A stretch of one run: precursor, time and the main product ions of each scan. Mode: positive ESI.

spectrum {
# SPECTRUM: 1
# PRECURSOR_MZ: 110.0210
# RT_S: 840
mass/charge, height
77.008, 3.0
77.973, 4.4
81.069, 3.7
82.997, 3.0
86.009, 6.5
87.005, 100.0
87.076, 2.4
88.951, 2.0
90.942, 2.4
95.016, 5.9
96.011, 81.7
96.871, 3.0
98.016, 10.4
99.015, 24.9
99.950, 1.7
100.081, 1.6
104.019, 4.5
105.015, 7.6
107.018, 3.6
110.019, 3.5
}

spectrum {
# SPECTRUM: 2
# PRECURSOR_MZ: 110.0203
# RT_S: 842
mass/charge, height
77.993, 3.4
84.939, 2.0
86.007, 3.4
86.902, 1.9
87.005, 81.9
87.110, 2.2
90.947, 5.7
95.012, 14.2
96.010, 100.0
98.012, 3.3
98.986, 3.7
99.014, 26.2
99.950, 2.7
105.013, 3.8
106.017, 2.9
107.016, 2.8
110.023, 7.7
}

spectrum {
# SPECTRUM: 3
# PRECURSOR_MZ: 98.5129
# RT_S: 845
mass/charge, height
87.006, 100.0
90.947, 11.7
95.012, 7.5
96.010, 62.9
96.075, 6.0
97.009, 5.5
}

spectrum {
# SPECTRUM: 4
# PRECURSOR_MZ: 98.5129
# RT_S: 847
mass/charge, height
86.006, 9.5
87.005, 51.7
90.946, 23.7
96.010, 100.0
96.117, 7.7
}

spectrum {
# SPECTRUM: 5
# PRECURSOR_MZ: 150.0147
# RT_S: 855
mass/charge, height
116.910, 7.5
119.019, 8.2
122.019, 29.6
125.993, 8.8
126.972, 9.2
130.968, 6.8
132.002, 5.4
146.998, 5.4
150.014, 100.0
}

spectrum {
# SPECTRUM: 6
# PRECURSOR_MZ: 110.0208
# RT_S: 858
mass/charge, height
78.000, 8.5
78.998, 7.3
86.008, 8.8
87.005, 71.7
96.010, 100.0
98.021, 12.5
99.017, 12.8
99.949, 9.4
100.011, 7.9
100.956, 9.1
105.015, 10.3
}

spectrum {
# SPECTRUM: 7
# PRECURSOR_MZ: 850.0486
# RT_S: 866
mass/charge, height
153.988, 6.3
195.966, 8.3
299.911, 6.5
301.978, 6.3
309.227, 6.3
360.901, 6.8
411.942, 9.3
472.948, 6.5
503.238, 8.3
524.964, 8.8
533.410, 6.3
533.831, 6.5
540.002, 7.8
563.962, 6.5
608.142, 11.0
672.626, 6.5
675.975, 11.5
676.988, 7.8
796.634, 6.5
808.001, 100.0
809.014, 11.5
850.053, 43.4
}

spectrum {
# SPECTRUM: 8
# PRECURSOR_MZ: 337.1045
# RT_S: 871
mass/charge, height
83.945, 7.9
116.102, 5.3
123.117, 9.1
145.840, 7.9
148.991, 9.1
185.927, 7.6
192.022, 9.4
192.913, 9.8
202.894, 4.9
220.908, 9.8
222.866, 8.7
235.173, 8.7
283.912, 6.0
295.200, 8.7
315.114, 7.9
317.264, 9.1
318.307, 8.7
334.822, 16.6
335.159, 22.3
335.263, 5.7
337.103, 100.0
}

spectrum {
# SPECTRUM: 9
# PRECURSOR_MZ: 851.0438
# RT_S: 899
mass/charge, height
165.945, 7.2
185.956, 7.5
268.164, 7.7
295.967, 6.8
299.930, 11.0
317.935, 11.7
339.958, 11.7
391.923, 8.4
431.944, 12.6
451.914, 7.5
451.949, 7.0
471.982, 7.5
523.948, 6.8
547.042, 8.9
563.970, 11.4
655.871, 7.0
655.972, 7.9
675.981, 44.4
695.974, 13.1
807.998, 100.0
809.008, 31.1
851.050, 25.2
}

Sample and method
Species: Mus musculus
Acquired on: maXis
Material: placenta
Treatment: control with PIC
Data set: CalTech murine model autism study
MassIVE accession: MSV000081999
